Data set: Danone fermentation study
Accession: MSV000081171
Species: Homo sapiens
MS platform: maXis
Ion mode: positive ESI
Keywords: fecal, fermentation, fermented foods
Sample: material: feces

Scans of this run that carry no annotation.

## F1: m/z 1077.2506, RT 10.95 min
strong (>30%): 1077.2527
medium (5-30%): 1074.2737 1074.7723 1075.2795
weak (<5%): 447.2916 737.5090 795.5431 796.5645 853.5746 911.6307

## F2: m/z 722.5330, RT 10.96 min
strong (>30%): 99.0804 175.1317 305.8723 389.2498 438.2861 447.2924 467.3110 496.3302 505.3326 679.4601

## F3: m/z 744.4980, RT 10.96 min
strong (>30%): 725.5047 725.8323 744.5028
medium (5-30%): 87.0447 726.1639 726.4983 741.5204 741.6136 742.5240 742.8510

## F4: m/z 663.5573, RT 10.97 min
strong (>30%): 663.5538
medium (5-30%): 661.4703 661.7853
weak (<5%): 81.0314 87.0427 158.1102 291.2004 382.8270 661.2463 661.9475

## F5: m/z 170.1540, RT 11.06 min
strong (>30%): 128.1421 170.1553
medium (5-30%): 111.1172 140.9540 158.9586
weak (<5%): 112.1190 126.9674 150.9800

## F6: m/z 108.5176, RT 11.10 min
strong (>30%): 87.0047 95.0110 96.0056 98.0163
medium (5-30%): 77.9992 80.9330 88.0051 97.0128 99.9448 105.0114

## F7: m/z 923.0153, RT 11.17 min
strong (>30%): 677.9774 789.9889 923.0132
medium (5-30%): 229.9200 247.9316 321.9277 433.9434 453.9492 565.9628 790.9911

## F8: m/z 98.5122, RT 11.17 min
strong (>30%): 87.0039 96.0096 97.0085
medium (5-30%): 88.0028 90.9465 95.0117
weak (<5%): 86.0070 87.9488

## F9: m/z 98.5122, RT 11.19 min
strong (>30%): 87.0044 96.0091
medium (5-30%): 77.9980 88.0048 95.0120 97.0094

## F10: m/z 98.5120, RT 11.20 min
strong (>30%): 87.0043 96.0092
medium (5-30%): 86.0057 97.0107
weak (<5%): 95.0098

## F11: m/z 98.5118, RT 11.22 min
strong (>30%): 87.0051 96.0088
medium (5-30%): 90.9482 97.0101
weak (<5%): 88.0058 95.0123

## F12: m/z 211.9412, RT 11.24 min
strong (>30%): 105.0339 149.0591 170.9129 188.9242 211.9391
medium (5-30%): 88.0220 150.0599 162.0105 179.0059 187.9278

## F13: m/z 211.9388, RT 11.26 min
strong (>30%): 105.0337 149.0601 193.9278 211.9389
medium (5-30%): 84.9578 107.0410 150.0614 170.9124 188.9239 194.9332

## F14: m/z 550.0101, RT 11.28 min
strong (>30%): 115.9605 526.9958 527.4928
medium (5-30%): 133.9700 151.9777 247.9301 470.9800 526.5088 527.9833 537.0044

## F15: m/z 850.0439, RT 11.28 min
strong (>30%): 807.9993 850.0478
medium (5-30%): 245.9384 319.9384 359.9430 563.9610 655.9771 675.9839 809.0009
weak (<5%): 127.0803

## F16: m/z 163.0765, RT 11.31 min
strong (>30%): 105.0348 163.0749
medium (5-30%): 95.0559 113.9622 134.9742 139.9852
weak (<5%): 104.8854 111.9715 141.9554

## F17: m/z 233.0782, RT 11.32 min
strong (>30%): 105.0326 211.9408 233.0761
medium (5-30%): 113.9639 170.9128 188.9234 193.9250 201.9318 210.9361 215.0237

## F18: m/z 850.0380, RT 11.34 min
strong (>30%): 807.9990 850.0400
medium (5-30%): 245.9330 358.9665 451.9534 655.9787 675.9827 693.9952 807.9194 808.9995

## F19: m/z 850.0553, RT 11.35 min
strong (>30%): 807.9976
medium (5-30%): 319.9377 675.9869 809.0028 850.0455
weak (<5%): 245.9307 431.9515 452.8669 583.9628 807.8358

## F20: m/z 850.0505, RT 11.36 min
strong (>30%): 808.0043 850.0494
medium (5-30%): 675.9197 675.9794 809.0043

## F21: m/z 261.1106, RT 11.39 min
strong (>30%): 261.1081
medium (5-30%): 135.9444 143.8820 143.9772 153.9596 185.1130 240.8983 251.9121 251.9427 256.9351

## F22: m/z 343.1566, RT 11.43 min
strong (>30%): 163.0745
medium (5-30%): 105.0332 164.0780 256.9468

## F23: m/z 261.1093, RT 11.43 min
strong (>30%): 105.0350 139.0715 170.9133 190.1293 203.9300 213.9799 225.8784 237.0036 238.9356 250.9036

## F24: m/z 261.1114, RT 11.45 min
strong (>30%): 261.1088
weak (<5%): 100.0785 105.0328 131.9501 143.1026 152.1497 178.9507 223.8878 225.1569 259.2117

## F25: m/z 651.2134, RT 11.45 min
strong (>30%): 337.1032
medium (5-30%): 105.0337 338.1121
weak (<5%): 307.8510 338.0770 510.8813 559.3323 622.6307

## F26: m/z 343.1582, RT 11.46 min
strong (>30%): 163.0754
medium (5-30%): 105.0326 106.0372 164.0804

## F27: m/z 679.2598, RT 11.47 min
strong (>30%): 337.1063 365.1354
medium (5-30%): 338.1103 366.1318 401.7843 469.0255 524.7162 587.7005 600.1239 631.0052

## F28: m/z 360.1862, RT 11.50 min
strong (>30%): 163.0750
medium (5-30%): 105.0339 164.0770 285.8910 314.8742

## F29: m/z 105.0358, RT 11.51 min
strong (>30%): 105.0342
medium (5-30%): 77.0360 95.0479
weak (<5%): 82.9896

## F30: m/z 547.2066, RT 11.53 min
strong (>30%): 337.1006 526.9889
medium (5-30%): 133.9728 230.9379 233.0787 247.9339 338.1048 365.0312 525.9935 527.5009

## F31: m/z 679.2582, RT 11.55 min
strong (>30%): 337.1013 365.1396
medium (5-30%): 165.1141 277.1400 314.8452 338.1103 366.1481 528.6708 597.9675 615.0633

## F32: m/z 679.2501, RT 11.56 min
strong (>30%): 337.1046 365.1359 565.5112
medium (5-30%): 338.1030 366.1428 503.7914 568.3228 598.9570 608.5806 617.8134

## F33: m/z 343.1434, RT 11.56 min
strong (>30%): 105.0334 163.0763
medium (5-30%): 149.0574 164.0797 301.0765 316.8792
weak (<5%): 239.2053 275.1660 329.8776

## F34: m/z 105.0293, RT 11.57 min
strong (>30%): 105.0333
medium (5-30%): 77.0376 95.0509
weak (<5%): 75.0064 102.9246

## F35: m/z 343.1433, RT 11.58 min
strong (>30%): 163.0744
medium (5-30%): 105.0322 164.0792
weak (<5%): 149.0587 283.0223

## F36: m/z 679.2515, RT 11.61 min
strong (>30%): 337.1042 365.1351
medium (5-30%): 233.0846 338.1006 353.1844 365.0660 366.1405 559.0637 625.9859 637.5048

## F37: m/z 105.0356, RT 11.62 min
strong (>30%): 105.0334
medium (5-30%): 77.0387 95.0482 97.0618

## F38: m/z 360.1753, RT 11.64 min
strong (>30%): 163.0748
medium (5-30%): 105.0349 164.0749 314.8792 317.3865 336.8573
weak (<5%): 285.0584 285.8843 315.0446 324.8308

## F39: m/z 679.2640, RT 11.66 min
strong (>30%): 365.1366
medium (5-30%): 149.0631 337.0720 337.1065 338.1093 366.1375 367.1414 417.7817 604.8367 634.7372

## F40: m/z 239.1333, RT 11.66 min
strong (>30%): 105.0337 163.0744
medium (5-30%): 107.0387 140.9818 163.0492 188.9221 191.9421 204.0521 233.9187 234.9311

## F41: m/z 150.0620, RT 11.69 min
strong (>30%): 105.0343 150.0628
medium (5-30%): 89.0590 95.0435 123.0781 128.0067 132.0030 140.0287 140.9483 146.0300

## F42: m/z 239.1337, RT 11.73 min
strong (>30%): 105.0320 163.0753
medium (5-30%): 117.0915 164.0795 177.1096 178.9521 193.9308 205.1980 211.9430 239.1323

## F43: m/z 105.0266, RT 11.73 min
strong (>30%): 77.0387 89.0032 95.0507
medium (5-30%): 79.0380 91.9574

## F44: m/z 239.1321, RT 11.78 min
strong (>30%): 105.0324 163.0775
medium (5-30%): 117.0929 152.9007 178.9486 188.9269 197.0181 201.9128 205.9470 215.9224

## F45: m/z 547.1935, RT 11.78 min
strong (>30%): 337.1080
medium (5-30%): 233.0809 338.1065 342.9026 461.2186 484.2199 499.7782 525.9987 526.9867 527.9965

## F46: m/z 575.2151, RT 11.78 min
strong (>30%): 261.1098 337.1009 365.1364
medium (5-30%): 83.0881 233.0736 287.7230 338.1096 366.1414 411.2975 469.7754

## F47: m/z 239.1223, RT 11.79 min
strong (>30%): 105.0329 163.0755
medium (5-30%): 106.0378 168.9757 170.9148 178.9482 188.9241 211.9367 215.9213 233.9206

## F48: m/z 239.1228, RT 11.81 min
strong (>30%): 105.0331 163.0743
medium (5-30%): 117.1171 123.0436 162.9483 164.0813 178.9534 193.9306 211.9467 233.9266

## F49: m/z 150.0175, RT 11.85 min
strong (>30%): 105.0333 106.0378
medium (5-30%): 77.0381 95.0455 111.1335 122.0194 123.1275 128.0186 132.0025 150.0159

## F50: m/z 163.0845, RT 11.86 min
strong (>30%): 105.0326
medium (5-30%): 77.0384 117.9613 136.0462 144.9558 145.9295 151.9594
weak (<5%): 132.9663

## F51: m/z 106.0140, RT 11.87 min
strong (>30%): 77.0381 95.0479

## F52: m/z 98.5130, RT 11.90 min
strong (>30%): 87.0038
medium (5-30%): 80.9747

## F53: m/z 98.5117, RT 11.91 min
strong (>30%): 87.0022 90.9446 96.0090

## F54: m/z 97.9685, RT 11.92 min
strong (>30%): 87.0041 96.0109 97.9711
medium (5-30%): 90.9437

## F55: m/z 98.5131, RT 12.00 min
strong (>30%): 87.0046 96.0101
medium (5-30%): 77.9974 80.9719 86.0063 88.9494 90.9510 95.0109

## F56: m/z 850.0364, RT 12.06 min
strong (>30%): 808.0029
medium (5-30%): 317.9381 319.9345 431.9435 451.9547 675.9835 807.9023 809.0151
weak (<5%): 233.0790 563.9844

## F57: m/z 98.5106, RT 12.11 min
strong (>30%): 81.0705 85.9953 87.0048 90.9469 96.0053

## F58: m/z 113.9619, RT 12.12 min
strong (>30%): 90.9483 108.9577 113.9639
medium (5-30%): 89.9489 100.9425

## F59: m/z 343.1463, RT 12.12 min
strong (>30%): 163.0751
medium (5-30%): 105.0319 164.0790

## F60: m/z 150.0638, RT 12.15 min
strong (>30%): 105.0350 150.0625
medium (5-30%): 77.0405 105.0144 106.0352 122.0236 130.9650

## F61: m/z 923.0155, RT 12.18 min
strong (>30%): 677.9764 789.9906 923.0123
medium (5-30%): 247.9320 250.9124 321.9284 453.9509 565.9644 678.9793 790.9952

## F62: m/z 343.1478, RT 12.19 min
strong (>30%): 163.0751
medium (5-30%): 105.0333 149.0607 164.0785

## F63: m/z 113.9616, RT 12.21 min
strong (>30%): 90.9483 108.9571 113.9630
medium (5-30%): 91.0241 95.0885 100.9417 111.0175
weak (<5%): 91.9485

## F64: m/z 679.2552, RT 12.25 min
strong (>30%): 337.1052 365.1349
medium (5-30%): 261.0982 366.1391 652.6259
weak (<5%): 131.9722 162.9406 582.3991 619.9279 620.7429

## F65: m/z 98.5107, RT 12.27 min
strong (>30%): 87.0052 96.0095

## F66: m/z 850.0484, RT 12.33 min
strong (>30%): 808.0021
medium (5-30%): 247.9335 267.0580 410.9865 534.3038 675.9736 807.7725 807.9431 809.0060 850.0544

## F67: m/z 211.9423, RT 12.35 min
strong (>30%): 105.0339 149.0601
medium (5-30%): 106.0372 150.0616
weak (<5%): 188.9252

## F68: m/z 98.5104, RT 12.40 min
strong (>30%): 86.9029 87.0062 96.0090
medium (5-30%): 88.0041 90.9466

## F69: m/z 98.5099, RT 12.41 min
strong (>30%): 87.0042 96.0098
medium (5-30%): 87.0609 95.0093

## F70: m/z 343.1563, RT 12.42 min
strong (>30%): 163.0761
medium (5-30%): 105.0341 164.0769

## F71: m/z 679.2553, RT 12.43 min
strong (>30%): 337.1038 365.1352 366.1366
medium (5-30%): 338.1039 366.1004 488.4829
weak (<5%): 153.0921 438.0822 591.8823 594.0037

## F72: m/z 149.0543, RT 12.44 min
strong (>30%): 105.0337
medium (5-30%): 96.0511 106.0404 108.9636 130.9729 132.0021 140.9524
weak (<5%): 95.0365

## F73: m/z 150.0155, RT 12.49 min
strong (>30%): 105.0337 150.0126
medium (5-30%): 81.0326 89.0573 90.8965 95.0477 105.0509 106.0328 126.9620 146.0303

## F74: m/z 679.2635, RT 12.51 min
strong (>30%): 337.1055 365.1361 366.1377
medium (5-30%): 284.8721 338.0834 338.1080 365.0730 367.1584 451.7524 656.7057

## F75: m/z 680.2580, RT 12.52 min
strong (>30%): 337.1047 365.1363
medium (5-30%): 338.0652 338.1121 366.1400 570.7526 613.3384 664.6667
weak (<5%): 321.9329 406.8751

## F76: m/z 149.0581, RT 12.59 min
strong (>30%): 149.0594
medium (5-30%): 105.0321
weak (<5%): 76.0380 77.0378 116.9662 130.0070 131.9309 132.0044 147.0289

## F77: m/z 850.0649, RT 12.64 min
strong (>30%): 808.0004
medium (5-30%): 175.9869 286.9063 288.0025 319.9305 328.0291 399.0764 543.9598 809.0001 810.0065

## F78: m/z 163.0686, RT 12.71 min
strong (>30%): 105.0328
medium (5-30%): 77.0360 99.0458 117.0671 139.9751 159.9712

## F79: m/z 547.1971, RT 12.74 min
strong (>30%): 337.1043
medium (5-30%): 233.0771 337.0557 338.1049 526.9917

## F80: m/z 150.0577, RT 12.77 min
strong (>30%): 105.0331
medium (5-30%): 77.0387 95.0546 99.0039 103.9982 106.0353 140.9487

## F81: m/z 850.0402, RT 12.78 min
strong (>30%): 808.0022
medium (5-30%): 236.9620 245.9370 425.7030 431.9541 590.4349 655.9725 675.9722 809.0022 850.0443

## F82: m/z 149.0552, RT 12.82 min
strong (>30%): 105.0340
medium (5-30%): 90.9043 99.0045 104.0043 107.0418 126.9714

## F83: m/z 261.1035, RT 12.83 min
strong (>30%): 105.0322 213.9819 225.0686
medium (5-30%): 148.9814 219.9464 238.8634 240.9580 245.0425 249.0724 255.9866

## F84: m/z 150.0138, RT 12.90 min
strong (>30%): 105.0337
medium (5-30%): 84.9577 106.0372 110.0073 122.0180 122.0931 126.9702 126.9999 134.0535 150.0136

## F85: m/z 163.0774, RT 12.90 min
strong (>30%): 105.0336 163.0757
medium (5-30%): 89.9635 108.0761 129.9619 138.9826 147.9783 152.9653
weak (<5%): 81.0310 107.9212

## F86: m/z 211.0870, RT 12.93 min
strong (>30%): 105.0325 149.0593
medium (5-30%): 150.0613 170.9122

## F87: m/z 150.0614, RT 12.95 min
strong (>30%): 105.0332 150.0614
medium (5-30%): 98.9943 106.0365 126.0184 126.9708 132.0008 141.9583 148.0089

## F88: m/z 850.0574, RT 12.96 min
strong (>30%): 808.0029
medium (5-30%): 245.9390 340.9334 583.9755 675.9760 676.0219 746.6138 809.0051 809.9883 832.2767

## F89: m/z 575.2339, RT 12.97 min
strong (>30%): 337.1042 365.1304
medium (5-30%): 261.1076 262.1105 306.8460 348.1126 364.7776 366.1335 382.1133 385.1136

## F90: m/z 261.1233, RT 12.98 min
strong (>30%): 197.9803 211.9372 214.9294 218.9956 220.9271 223.0633 223.8555 233.0634 242.9676 256.9344

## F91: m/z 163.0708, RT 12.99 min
strong (>30%): 105.0331 163.0745
medium (5-30%): 95.0500 114.0245 127.0814 137.0559 146.9717
weak (<5%): 117.9653 119.9728 121.9561

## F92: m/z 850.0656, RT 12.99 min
strong (>30%): 807.9938
medium (5-30%): 245.9369 299.9340 359.9423 492.2583 543.9549 612.9428 638.5988 675.9793 808.9846

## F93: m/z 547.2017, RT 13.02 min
strong (>30%): 337.1053
medium (5-30%): 233.0785 337.0665 338.1041 526.5140
weak (<5%): 115.9570 451.0496
